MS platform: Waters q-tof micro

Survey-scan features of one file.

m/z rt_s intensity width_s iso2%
894.525 207 3.5e3 5 19
700.574 207 2.3e3 2 -
505.384 207 1.9e3 4 -
910.545 207 1.6e3 2 -
808.568 207 1.6e3 5 -
708.553 207 3.9e3 2 -
722.572 207 3.8e3 2 -
818.490 207 2.0e3 2 -
1175.703 207 1.8e3 3 -
520.505 207 1.5e3 3 -
731.538 207 1.5e3 2 -
800.576 208 2.0e3 3 -
802.600 208 1.7e3 2 -
521.359 208 1.5e3 3 -
766.536 209 3.5e3 3 18
763.563 209 1.6e3 5 -
762.555 210 2.3e3 5 -
777.522 210 1.8e3 1 -
792.553 211 6.3e3 9 -
537.352 211 2.0e3 2 -
772.552 211 2.8e3 2 34
537.360 211 2.6e3 1 -
690.508 211 1.9e3 3 -
773.539 211 1.4e3 2 -
842.510 211 3.3e3 5 -
803.545 211 2.1e3 2 -
760.548 211 1.5e3 1 -
738.538 212 1.4e3 2 -
713.502 212 3.8e3 3 15
750.499 212 2.2e3 5 -
818.504 212 1.9e3 1 -
765.519 212 1.5e3 1 -
697.526 212 1.1e4 3 12
760.554 212 2.1e3 1 -
743.542 212 2.8e3 6 -
834.508 213 2.1e3 2 -
768.477 213 5.0e3 2 -
764.555 213 2.7e3 2 -
464.445 213 1.7e3 3 -
736.557 213 2.5e3 2 -
